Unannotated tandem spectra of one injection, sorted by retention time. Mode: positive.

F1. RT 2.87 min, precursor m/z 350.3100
168.065 0.051; 146.070 0.061; 145.069 0.061; 144.065 0.124; 140.060 0.372; 139.058 0.513;
138.055 1.000; 126.055 0.092; 98.060 0.047; 96.044 0.055

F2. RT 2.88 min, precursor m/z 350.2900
168.065 0.040; 146.070 0.066; 145.069 0.058; 144.065 0.127; 140.060 0.380; 139.058 0.522;
138.055 1.000; 126.055 0.092; 98.060 0.046; 96.044 0.049

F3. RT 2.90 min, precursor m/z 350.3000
146.070 0.070; 145.069 0.061; 144.065 0.114; 141.063 0.054; 140.060 0.375; 139.058 0.518;
138.055 1.000; 126.055 0.088; 98.060 0.047; 96.044 0.046

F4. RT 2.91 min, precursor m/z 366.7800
186.076 0.076; 168.065 0.099; 162.076 0.036; 144.065 0.111; 140.060 0.107; 139.058 0.202;
138.055 1.000; 126.055 0.061; 98.060 0.039; 96.044 0.037

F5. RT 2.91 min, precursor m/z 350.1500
168.065 0.046; 146.070 0.063; 145.069 0.070; 144.065 0.136; 140.060 0.376; 139.058 0.491;
138.055 1.000; 126.055 0.091; 98.060 0.051; 96.044 0.047

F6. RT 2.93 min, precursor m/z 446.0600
276.015 0.184; 259.013 0.117; 258.006 0.306; 241.003 1.000; 222.991 0.124; 172.977 0.214;
149.045 0.076; 138.055 0.209; 100.112 0.237; 73.047 0.110

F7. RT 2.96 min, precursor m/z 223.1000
218.034 0.028; 200.023 0.040; 177.054 0.145; 172.028 0.017; 157.039 0.016; 150.027 0.052;
149.023 1.000; 144.065 0.013; 138.055 0.114; 126.055 0.015

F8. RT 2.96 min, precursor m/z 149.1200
132.004 0.092; 131.049 0.085; 130.966 0.055; 122.019 0.025; 121.028 0.342; 105.033 0.122;
104.008 0.044; 93.033 0.052; 73.065 1.000; 59.049 0.508

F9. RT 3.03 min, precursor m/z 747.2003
419.074 0.168; 401.063 1.000; 373.069 0.171; 357.073 0.469; 355.058 0.169; 353.041 0.298;
329.042 0.162; 276.016 0.345; 258.006 0.469; 241.002 0.167

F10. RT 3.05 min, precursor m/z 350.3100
168.065 0.043; 146.070 0.067; 145.069 0.062; 144.065 0.124; 140.060 0.364; 139.058 0.527;
138.055 1.000; 126.055 0.100; 98.060 0.046; 96.044 0.048

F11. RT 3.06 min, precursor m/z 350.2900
168.065 0.047; 146.070 0.066; 145.069 0.056; 144.065 0.119; 140.060 0.371; 139.058 0.479;
138.055 1.000; 126.055 0.095; 98.060 0.051; 96.044 0.047

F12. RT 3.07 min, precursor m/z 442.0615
401.064 0.196; 373.071 0.234; 357.074 0.258; 355.059 0.174; 347.053 0.151; 329.041 0.251;
281.022 0.188; 276.016 0.564; 258.006 1.000; 239.995 0.187

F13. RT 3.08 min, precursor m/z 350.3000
168.065 0.054; 146.070 0.073; 145.069 0.057; 144.065 0.128; 141.063 0.051; 140.060 0.380;
139.058 0.481; 138.055 1.000; 126.055 0.095; 96.044 0.045

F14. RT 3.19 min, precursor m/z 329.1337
286.220 0.054; 186.076 0.152; 168.065 0.107; 149.023 0.047; 144.065 0.117; 138.055 1.000;
126.055 0.116; 98.984 0.609; 91.054 0.119; 75.026 0.643

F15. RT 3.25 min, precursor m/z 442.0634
401.064 0.117; 373.067 0.119; 357.073 0.345; 355.059 0.126; 347.055 0.106; 276.016 0.672;
258.005 1.000; 239.995 0.116; 197.984 0.107; 151.039 0.126

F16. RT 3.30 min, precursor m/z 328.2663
286.220 0.065; 151.039 0.035; 138.055 0.273; 133.099 0.027; 117.073 0.056; 103.133 0.029;
98.984 1.000; 89.060 0.034; 75.026 0.805; 65.081 0.031

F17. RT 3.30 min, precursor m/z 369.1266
369.126 0.632; 299.093 0.067; 298.089 1.000; 226.068 0.110; 208.057 0.064

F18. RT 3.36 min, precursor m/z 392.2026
186.076 0.099; 168.066 0.089; 162.076 0.033; 151.038 0.030; 150.027 0.079; 149.023 0.659;
144.066 0.100; 139.058 0.027; 138.055 1.000; 126.055 0.055

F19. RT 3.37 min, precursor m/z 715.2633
470.092 0.017; 370.132 0.102; 369.126 1.000; 298.090 0.231; 257.080 0.017; 226.069 0.017;
112.845 0.016; 73.063 0.012

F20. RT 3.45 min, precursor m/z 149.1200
132.003 0.235; 130.966 0.124; 122.019 0.060; 121.028 0.289; 113.940 0.052; 105.033 0.072;
104.008 0.087; 89.940 0.093; 73.065 1.000; 59.049 0.613

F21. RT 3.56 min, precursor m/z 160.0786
141.958 0.126; 133.065 0.086; 127.979 0.062; 118.032 0.230; 113.964 1.000; 97.969 0.264;
92.052 0.127; 75.026 0.144; 72.937 0.148; 56.942 0.076

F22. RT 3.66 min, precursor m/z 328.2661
304.230 0.044; 286.219 0.069; 246.862 0.052; 236.879 0.037; 191.069 0.040; 137.059 0.038;
117.073 0.121; 98.984 1.000; 93.036 0.070; 75.026 0.872

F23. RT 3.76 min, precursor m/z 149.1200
132.003 0.336; 130.966 0.161; 122.019 0.092; 121.028 0.414; 105.033 0.097; 104.009 0.127;
89.940 0.114; 84.959 0.060; 73.065 1.000; 59.049 0.538

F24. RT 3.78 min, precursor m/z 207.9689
177.055 0.102; 163.040 0.071; 151.076 0.032; 149.060 0.067; 125.986 0.209; 101.059 0.029;
97.065 0.028; 84.960 1.000; 73.065 0.285; 59.049 0.326

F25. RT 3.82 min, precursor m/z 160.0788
141.958 0.116; 133.065 0.077; 127.979 0.055; 118.032 0.183; 113.964 1.000; 97.969 0.246;
92.053 0.096; 75.026 0.107; 72.937 0.147; 56.942 0.090

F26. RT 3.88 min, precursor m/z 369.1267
369.125 0.513; 298.088 0.818; 283.025 0.093; 268.003 0.077; 266.994 0.542; 239.000 1.000;
224.984 0.318; 223.005 0.497; 167.070 0.449; 126.868 0.078

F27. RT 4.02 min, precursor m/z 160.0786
141.958 0.127; 133.065 0.099; 127.979 0.071; 118.032 0.214; 113.964 1.000; 97.969 0.253;
92.053 0.124; 75.026 0.147; 72.937 0.147; 56.942 0.081

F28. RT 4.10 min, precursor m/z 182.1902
182.190 0.448; 141.958 0.332; 137.060 0.044; 127.979 0.053; 113.964 1.000; 105.033 0.049;
97.969 0.342; 95.049 0.043; 72.937 0.113; 56.942 0.049

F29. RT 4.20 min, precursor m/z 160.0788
141.958 0.120; 133.064 0.067; 127.979 0.061; 118.032 0.170; 113.963 1.000; 97.969 0.247;
92.052 0.106; 75.026 0.111; 72.937 0.142; 56.942 0.077

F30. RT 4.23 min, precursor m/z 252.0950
233.081 0.238; 191.070 0.222; 163.075 0.088; 152.046 0.076; 150.027 0.114; 149.023 0.706;
120.057 1.000; 105.033 0.083; 98.984 0.120; 59.049 0.124

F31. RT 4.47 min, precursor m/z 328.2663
286.218 0.104; 179.213 0.036; 144.906 0.044; 136.076 0.079; 117.073 0.065; 99.072 0.034;
98.984 1.000; 93.036 0.045; 80.081 0.034; 75.026 0.795

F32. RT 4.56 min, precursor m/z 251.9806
209.961 0.088; 163.075 0.321; 152.047 0.089; 151.039 0.069; 150.027 0.072; 149.023 0.748;
120.057 1.000; 105.034 0.105; 101.059 0.076; 59.049 0.130

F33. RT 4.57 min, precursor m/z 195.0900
177.091 0.129; 163.075 0.195; 154.967 0.087; 127.039 0.081; 113.964 0.071; 113.940 0.078;
109.959 0.069; 109.028 0.345; 89.060 0.065; 81.033 1.000

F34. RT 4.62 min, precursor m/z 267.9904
249.980 0.101; 233.078 0.066; 226.963 0.080; 225.956 0.240; 205.990 0.678; 195.101 1.000;
182.974 0.242; 177.091 0.730; 161.097 0.083; 98.984 0.371

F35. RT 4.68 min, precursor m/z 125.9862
109.101 0.383; 109.065 0.226; 89.940 0.274; 85.945 0.199; 84.960 1.000; 81.070 0.619;
81.033 0.590; 80.993 0.246; 79.054 0.209; 67.935 0.236

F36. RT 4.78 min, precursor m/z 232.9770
217.107 1.000; 215.070 0.061; 203.071 0.074; 199.097 0.067; 194.941 0.180; 188.210 0.053;
174.068 0.421; 173.081 0.694; 155.070 0.396; 111.044 0.364

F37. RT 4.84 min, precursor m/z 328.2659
311.112 0.048; 286.219 0.070; 246.862 0.070; 117.073 0.106; 98.984 1.000; 89.059 0.030;
75.026 0.792

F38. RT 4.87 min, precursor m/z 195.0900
177.091 0.171; 163.075 0.229; 154.967 0.075; 127.039 0.060; 113.963 0.067; 113.940 0.069;
109.958 0.072; 109.028 0.311; 89.060 0.092; 81.033 1.000

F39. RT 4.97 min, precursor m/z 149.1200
132.003 0.291; 130.966 0.191; 122.019 0.122; 121.028 0.350; 105.033 0.114; 104.009 0.112;
89.940 0.113; 84.959 0.052; 73.065 1.000; 59.049 0.512

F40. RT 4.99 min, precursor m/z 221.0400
204.038 0.077; 203.034 1.000; 191.033 0.015; 178.985 0.012; 176.042 0.044; 175.074 0.012;
175.039 0.488; 161.012 0.018; 134.995 0.013; 88.075 0.020

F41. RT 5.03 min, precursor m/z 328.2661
312.115 0.058; 311.112 0.593; 264.873 0.044; 246.861 0.099; 235.060 0.133; 222.896 0.033;
218.867 0.035; 117.073 0.052; 98.984 1.000; 75.026 0.718

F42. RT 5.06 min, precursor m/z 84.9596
67.054 0.371; 57.070 0.189; 56.965 1.000

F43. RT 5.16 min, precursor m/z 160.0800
141.958 0.119; 133.065 0.082; 127.979 0.072; 118.032 0.196; 113.964 1.000; 97.969 0.258;
92.052 0.099; 75.026 0.129; 72.937 0.149; 56.942 0.076

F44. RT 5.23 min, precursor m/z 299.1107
299.111 0.120; 223.055 0.283; 202.050 0.089; 194.058 0.333; 185.081 1.000; 158.997 0.116;
153.055 0.306; 140.986 0.084; 124.991 0.111; 98.975 0.088

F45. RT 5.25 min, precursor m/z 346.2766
304.230 0.261; 286.219 0.604; 242.230 0.054; 185.081 0.897; 154.062 0.072; 153.054 0.398;
138.055 0.313; 117.073 0.169; 93.037 0.092; 75.026 1.000

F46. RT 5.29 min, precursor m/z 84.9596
84.960 0.269; 67.054 1.000; 67.016 0.298; 56.965 0.941

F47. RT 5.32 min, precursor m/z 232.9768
217.107 1.000; 209.961 0.235; 208.953 0.059; 199.096 0.053; 194.941 0.072; 182.973 0.056;
173.080 0.470; 155.070 0.299; 151.039 0.090; 111.044 0.235

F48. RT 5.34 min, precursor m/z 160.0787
141.958 0.122; 133.065 0.098; 127.979 0.059; 118.032 0.284; 113.964 1.000; 97.969 0.252;
92.052 0.142; 75.026 0.177; 72.937 0.130; 56.942 0.093

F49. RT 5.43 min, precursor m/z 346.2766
304.230 0.229; 287.222 0.060; 286.219 0.592; 185.081 0.870; 153.054 0.466; 138.055 0.230;
125.060 0.082; 117.073 0.182; 93.037 0.089; 75.026 1.000

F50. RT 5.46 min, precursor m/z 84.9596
84.960 0.654; 67.054 1.000; 65.953 0.597; 57.070 0.641; 57.034 0.866; 56.965 0.986

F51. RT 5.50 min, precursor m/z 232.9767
227.971 0.131; 217.107 1.000; 210.968 0.185; 209.961 0.645; 205.989 0.053; 182.973 0.333;
173.081 0.472; 155.070 0.277; 111.044 0.195; 83.049 0.062

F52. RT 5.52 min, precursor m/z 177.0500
150.026 0.058; 149.023 1.000; 141.958 0.045; 135.945 0.040; 128.951 0.137; 118.032 0.058;
117.935 0.068; 113.963 0.094; 96.961 0.137; 75.026 0.050

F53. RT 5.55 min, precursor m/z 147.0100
139.040 0.195; 138.031 1.000; 137.023 0.462; 128.951 0.566; 116.012 0.661; 113.964 0.146;
107.007 0.551; 100.076 0.239; 98.002 0.200; 96.961 0.474

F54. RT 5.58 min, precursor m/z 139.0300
137.023 0.022; 125.060 0.026; 116.012 0.018; 112.047 0.066; 111.044 1.000; 98.961 0.023;
94.037 0.039; 93.033 0.703; 66.042 0.020; 65.039 0.538

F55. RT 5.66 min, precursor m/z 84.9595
84.959 0.405; 67.054 0.455; 67.016 0.326; 56.965 1.000

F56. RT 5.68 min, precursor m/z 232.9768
217.107 1.000; 209.961 0.272; 199.097 0.067; 194.940 0.065; 182.974 0.122; 173.081 0.497;
155.070 0.301; 111.044 0.214; 100.112 0.055; 83.049 0.047

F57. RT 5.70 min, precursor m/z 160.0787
141.958 0.116; 133.065 0.079; 127.979 0.051; 118.032 0.262; 113.964 1.000; 97.969 0.241;
92.052 0.147; 75.026 0.175; 72.937 0.157; 56.942 0.078

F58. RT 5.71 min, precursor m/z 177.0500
150.027 0.077; 149.023 1.000; 135.945 0.055; 128.951 0.176; 118.032 0.094; 117.935 0.078;
114.971 0.054; 113.964 0.090; 96.961 0.171; 75.026 0.059

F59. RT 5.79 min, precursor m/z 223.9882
182.962 0.018; 177.055 0.080; 150.026 0.131; 149.023 1.000; 141.958 0.105; 138.972 0.017;
137.964 0.048; 113.964 0.089; 97.969 0.050; 73.065 0.038

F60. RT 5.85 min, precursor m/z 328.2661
286.218 0.059; 246.862 0.039; 183.013 0.027; 151.006 0.022; 117.073 0.110; 114.914 0.024;
98.984 1.000; 96.097 0.027; 93.037 0.043; 75.026 0.728

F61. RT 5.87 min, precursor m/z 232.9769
217.107 1.000; 194.940 0.063; 175.978 0.051; 173.081 0.585; 155.070 0.448; 145.966 0.045;
131.950 0.049; 111.044 0.264; 109.101 0.046; 83.049 0.047

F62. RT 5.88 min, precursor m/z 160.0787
141.958 0.125; 133.065 0.065; 127.979 0.062; 118.032 0.204; 113.964 1.000; 97.969 0.241;
92.053 0.117; 75.026 0.143; 72.937 0.154; 56.942 0.089

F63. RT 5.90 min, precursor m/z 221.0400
204.037 0.023; 203.034 1.000; 175.148 0.025; 175.039 0.488; 165.090 0.024; 161.095 0.027;
161.012 0.025; 134.995 0.078; 88.075 0.034; 87.044 0.022

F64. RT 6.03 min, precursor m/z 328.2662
286.220 0.153; 117.073 0.070; 98.984 1.000; 93.036 0.038; 75.026 0.915

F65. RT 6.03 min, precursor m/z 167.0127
149.059 0.084; 149.045 0.075; 149.023 0.092; 126.972 0.082; 124.956 0.070; 121.028 0.081;
108.961 0.062; 105.963 0.132; 84.960 1.000; 73.065 0.168

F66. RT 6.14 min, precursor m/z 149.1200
132.004 0.300; 131.049 0.095; 130.966 0.164; 122.019 0.084; 121.028 0.368; 105.033 0.106;
104.009 0.112; 89.940 0.105; 73.065 1.000; 59.049 0.499

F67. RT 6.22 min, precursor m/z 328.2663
286.221 0.038; 174.993 0.032; 137.023 0.028; 123.044 0.032; 117.073 0.046; 114.867 0.027;
98.984 1.000; 93.036 0.040; 89.042 0.037; 75.026 0.764

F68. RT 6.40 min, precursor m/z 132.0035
117.959 0.180; 115.964 0.399; 113.963 0.807; 89.002 0.099; 88.004 0.242; 87.044 0.101;
78.999 0.170; 75.026 0.303; 73.065 0.127; 72.937 1.000

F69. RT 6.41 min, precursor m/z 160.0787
141.959 0.124; 133.065 0.099; 127.979 0.063; 118.032 0.286; 113.964 1.000; 97.969 0.278;
92.052 0.155; 75.026 0.203; 72.937 0.142; 56.942 0.080

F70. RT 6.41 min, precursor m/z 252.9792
212.037 0.080; 206.973 0.384; 197.117 0.078; 183.065 0.066; 150.026 0.081; 125.114 0.070;
123.044 0.093; 121.060 0.150; 120.057 0.097; 107.049 1.000

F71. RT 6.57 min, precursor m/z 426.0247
297.113 0.120; 272.102 0.074; 271.096 0.352; 191.034 1.000; 167.070 0.057; 149.059 0.064;
137.059 0.750; 131.088 0.049; 86.096 0.051; 72.057 0.092

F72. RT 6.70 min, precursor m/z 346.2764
304.230 0.266; 286.219 0.595; 242.229 0.063; 193.049 0.127; 165.054 0.068; 138.055 0.145;
123.044 0.054; 117.073 0.141; 93.037 0.088; 75.026 1.000

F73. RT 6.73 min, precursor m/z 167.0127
149.059 0.082; 149.023 0.095; 126.972 0.086; 113.963 0.067; 111.020 0.054; 108.961 0.068;
105.963 0.094; 84.960 1.000; 73.065 0.150; 59.049 0.058

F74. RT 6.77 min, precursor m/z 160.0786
141.959 0.117; 136.042 0.080; 133.065 0.105; 118.032 0.399; 113.964 1.000; 97.969 0.240;
92.052 0.227; 75.026 0.279; 72.937 0.149; 56.942 0.080

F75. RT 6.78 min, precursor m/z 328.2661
286.222 0.040; 246.862 0.046; 218.868 0.035; 136.868 0.036; 134.889 0.034; 123.044 0.172;
117.073 0.127; 98.984 1.000; 93.036 0.054; 75.026 0.922

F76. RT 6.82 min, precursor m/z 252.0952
177.054 0.233; 163.075 0.327; 161.059 0.401; 151.039 0.140; 150.026 0.102; 149.023 0.948;
145.028 0.101; 137.059 0.243; 120.057 1.000; 59.049 0.136

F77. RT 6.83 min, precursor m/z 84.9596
84.960 0.710; 67.054 0.733; 67.017 1.000; 57.034 0.532; 56.965 0.635; 56.050 0.424

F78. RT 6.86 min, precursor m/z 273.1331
199.097 0.108; 199.078 0.081; 184.073 0.732; 181.086 1.000; 171.195 0.058; 163.039 0.221;
153.054 0.076; 123.044 0.226; 81.070 0.060; 71.900 0.061

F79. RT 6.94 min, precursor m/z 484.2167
442.680 0.059; 393.805 0.045; 373.345 0.053; 309.112 0.249; 277.085 0.057; 194.079 0.043;
175.074 0.056; 151.039 0.179; 137.060 1.000; 70.020 0.045

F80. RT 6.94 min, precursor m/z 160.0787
141.958 0.112; 136.042 0.076; 133.065 0.090; 118.032 0.395; 113.964 1.000; 97.969 0.257;
92.052 0.188; 75.026 0.239; 72.937 0.130; 56.942 0.087

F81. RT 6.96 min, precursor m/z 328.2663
304.229 0.038; 297.767 0.035; 286.220 0.125; 246.860 0.037; 236.878 0.030; 158.016 0.029;
123.044 0.028; 117.073 0.133; 98.984 1.000; 75.026 0.905

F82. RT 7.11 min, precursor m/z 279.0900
279.086 0.206; 261.076 0.028; 243.065 0.013; 233.081 0.014; 219.065 0.035; 207.029 0.104;
161.096 0.013; 150.027 0.037; 149.023 1.000; 57.070 0.069

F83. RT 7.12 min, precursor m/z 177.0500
150.026 0.063; 149.023 1.000; 135.945 0.048; 128.951 0.148; 118.032 0.113; 117.935 0.062;
114.972 0.050; 113.964 0.072; 96.961 0.155; 75.026 0.073

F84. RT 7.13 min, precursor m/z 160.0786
141.958 0.118; 136.042 0.085; 133.064 0.106; 118.032 0.533; 113.964 1.000; 97.969 0.221;
92.052 0.288; 75.026 0.346; 74.042 0.076; 72.937 0.142

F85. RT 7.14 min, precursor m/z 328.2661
286.219 0.164; 246.863 0.052; 137.079 0.033; 137.060 0.044; 136.075 0.165; 117.073 0.072;
107.049 0.041; 98.984 1.000; 93.037 0.043; 75.026 0.982

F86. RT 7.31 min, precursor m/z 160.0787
141.959 0.106; 136.042 0.160; 133.065 0.179; 118.032 1.000; 113.964 0.995; 97.969 0.239;
92.053 0.548; 75.026 0.657; 74.042 0.130; 72.937 0.149

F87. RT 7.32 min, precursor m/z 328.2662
312.115 0.139; 311.112 1.000; 286.219 0.035; 236.062 0.025; 235.060 0.287; 181.049 0.026;
151.039 0.064; 117.073 0.059; 98.984 0.437; 75.026 0.426

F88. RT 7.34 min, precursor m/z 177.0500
150.027 0.052; 149.023 1.000; 135.945 0.041; 128.951 0.105; 118.032 0.117; 117.935 0.051;
114.972 0.041; 113.964 0.050; 96.961 0.120; 75.026 0.085

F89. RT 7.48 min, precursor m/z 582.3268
266.146 0.076; 265.143 1.000; 247.133 0.324; 229.122 0.093; 217.122 0.071; 203.106 0.117;
201.127 0.058; 187.111 0.057; 175.075 0.067; 135.080 0.065

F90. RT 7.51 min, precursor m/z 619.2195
337.072 0.135; 320.067 0.325; 319.062 1.000; 318.057 0.110; 307.064 0.285; 301.051 0.102;
275.074 0.380; 229.121 0.095; 179.034 0.152; 123.045 0.119

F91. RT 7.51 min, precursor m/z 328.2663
311.112 0.048; 304.229 0.058; 286.220 0.069; 242.963 0.048; 179.035 0.052; 117.073 0.057;
107.086 0.062; 98.984 1.000; 93.037 0.075; 75.026 0.823

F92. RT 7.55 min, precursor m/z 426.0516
345.002 0.084; 343.997 0.753; 316.003 0.104; 314.995 0.050; 247.018 0.033; 246.992 1.000;
237.956 0.050; 223.977 0.258; 140.034 0.033; 139.039 0.137

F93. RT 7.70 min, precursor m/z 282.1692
263.090 0.047; 246.084 0.107; 245.080 0.380; 217.086 0.128; 206.052 0.223; 205.049 1.000;
192.037 0.117; 191.034 0.506; 175.075 0.023; 149.023 0.043

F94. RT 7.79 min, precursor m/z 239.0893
239.090 0.274; 221.082 0.244; 221.045 0.591; 192.038 0.068; 179.034 0.093; 163.075 0.718;
151.039 0.196; 149.059 0.059; 105.033 1.000; 59.049 0.382

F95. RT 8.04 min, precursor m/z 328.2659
286.220 0.138; 187.076 0.057; 151.039 0.055; 150.068 0.129; 149.060 0.058; 148.048 0.056;
147.044 0.343; 137.059 0.373; 98.984 1.000; 75.026 0.913

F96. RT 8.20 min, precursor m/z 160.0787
136.043 0.181; 133.065 0.318; 118.032 1.000; 113.963 0.701; 105.070 0.197; 97.969 0.156;
92.052 0.504; 75.026 0.628; 74.042 0.131; 72.937 0.094

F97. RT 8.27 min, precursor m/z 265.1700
262.023 0.048; 247.086 0.064; 246.084 0.252; 218.089 0.153; 205.076 0.081; 204.073 0.356;
203.070 0.076; 193.039 0.238; 192.037 1.000; 191.034 0.388

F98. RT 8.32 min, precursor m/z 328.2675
304.232 0.060; 297.076 0.081; 286.219 0.155; 216.955 0.040; 170.103 0.039; 162.067 0.057;
117.073 0.159; 98.984 0.948; 93.036 0.047; 75.026 1.000

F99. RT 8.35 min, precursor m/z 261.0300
230.197 0.054; 229.049 1.000; 227.128 0.072; 209.117 0.272; 202.049 0.067; 181.123 0.197;
173.070 0.098; 163.111 0.066; 158.060 0.418; 146.061 0.056

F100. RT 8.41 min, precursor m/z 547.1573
303.088 0.025; 286.076 0.038; 285.073 1.000; 264.095 0.037; 263.091 0.157; 227.070 0.024;
205.050 0.081; 191.034 0.026; 187.039 0.036; 140.034 0.111

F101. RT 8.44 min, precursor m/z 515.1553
263.090 0.221; 225.075 1.000; 206.081 0.141; 205.049 0.144; 191.034 0.206; 187.039 0.114;
183.065 0.887; 155.070 0.182; 139.039 0.268; 123.044 0.317

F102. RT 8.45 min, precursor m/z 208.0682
208.069 0.675; 190.058 0.226; 189.054 1.000; 167.070 0.075; 166.086 0.046; 161.060 0.051;
145.065 0.081; 133.065 0.114; 120.081 0.221; 84.960 0.087

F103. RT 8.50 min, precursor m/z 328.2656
297.073 0.152; 189.055 0.081; 177.055 0.241; 167.034 0.098; 162.068 0.087; 147.044 0.087;
137.059 0.164; 123.044 0.598; 98.984 1.000; 75.026 0.910

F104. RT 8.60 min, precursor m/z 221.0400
205.050 0.143; 204.037 0.063; 203.034 1.000; 175.039 0.213

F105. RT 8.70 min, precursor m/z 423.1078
250.115 1.000; 249.112 0.703; 245.045 0.319; 243.065 0.304; 219.065 0.474; 205.049 0.767;
151.039 0.755; 139.039 0.257; 137.059 0.278; 123.044 0.359

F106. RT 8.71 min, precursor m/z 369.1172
224.127 0.081; 207.065 0.395; 205.049 0.086; 179.071 0.258; 167.070 1.000; 151.039 0.097;
147.044 0.108; 137.060 0.157; 123.044 0.139; 105.033 0.458

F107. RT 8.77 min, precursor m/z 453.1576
271.096 0.036; 257.080 0.053; 243.065 0.037; 227.071 0.041; 169.050 0.041; 152.042 0.049;
151.039 1.000; 140.034 0.259; 137.059 0.066; 123.044 0.195

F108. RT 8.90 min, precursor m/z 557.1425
406.101 0.042; 405.096 1.000; 265.107 0.189; 257.081 0.035; 247.097 0.104; 205.048 0.035;
181.049 0.153; 151.039 0.445; 137.059 0.129; 123.044 0.048

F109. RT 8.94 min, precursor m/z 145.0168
131.962 0.079; 125.997 0.186; 122.019 0.194; 121.966 0.349; 116.992 0.040; 114.015 0.105;
104.008 0.217; 103.955 1.000; 100.076 0.358; 62.929 0.179

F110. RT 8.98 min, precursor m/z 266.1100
266.110 0.060; 249.101 0.019; 248.099 0.294; 247.096 1.000; 230.089 0.052; 229.086 0.198;
193.038 0.017; 176.045 0.037; 175.039 0.120

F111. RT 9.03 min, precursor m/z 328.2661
286.219 0.078; 203.071 0.209; 189.056 0.058; 175.038 0.295; 151.039 0.080; 137.059 0.059;
123.044 0.069; 117.072 0.100; 98.984 1.000; 75.026 0.860

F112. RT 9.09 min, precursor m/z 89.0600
89.059 0.137; 72.081 0.168; 72.044 1.000; 70.065 0.500; 61.028 0.577

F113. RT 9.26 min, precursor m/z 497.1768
263.091 0.174; 235.060 0.065; 191.033 0.056; 181.049 0.392; 169.050 0.034; 168.066 0.062;
153.055 0.103; 151.039 1.000; 138.055 0.874; 137.059 0.111

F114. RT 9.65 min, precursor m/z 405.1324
281.081 0.403; 280.069 0.073; 264.073 0.060; 263.070 1.000; 235.076 0.126; 149.060 0.059;
137.060 0.932; 123.044 0.113; 107.049 0.131

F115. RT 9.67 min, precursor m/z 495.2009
250.115 0.019; 249.112 0.347; 248.099 0.105; 247.096 0.585; 232.817 0.011; 232.105 0.056;
231.101 1.000; 230.090 0.018; 229.086 0.088; 175.039 0.044

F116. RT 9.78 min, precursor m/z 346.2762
328.089 0.112; 327.086 0.167; 304.230 0.271; 286.219 0.590; 138.055 0.169; 137.060 0.033;
117.073 0.155; 100.112 0.038; 93.036 0.038; 75.026 1.000

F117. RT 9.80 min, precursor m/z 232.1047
232.105 0.549; 191.033 0.243; 190.058 0.104; 189.055 0.461; 177.044 0.021; 176.042 0.236;
175.039 1.000; 147.044 0.020; 113.963 0.014; 58.065 0.021

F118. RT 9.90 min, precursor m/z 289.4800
274.072 0.236; 271.087 0.235; 167.070 0.432; 163.039 0.404; 153.044 1.000; 153.018 0.247;
152.042 0.989; 151.039 0.881; 149.059 0.250; 123.044 0.847

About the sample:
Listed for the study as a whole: Bacteria, Fungi
Mass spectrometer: Q Exactive Plus
Study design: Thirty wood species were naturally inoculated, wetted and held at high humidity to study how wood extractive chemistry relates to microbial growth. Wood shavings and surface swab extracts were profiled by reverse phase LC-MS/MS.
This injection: method: reverse phase LC-MS/MS, Q Exactive Plus; extract: 50% methanol soak; material: wood shavings extract
Study: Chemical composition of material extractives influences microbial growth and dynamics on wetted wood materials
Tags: metabolomics, built environment, wood
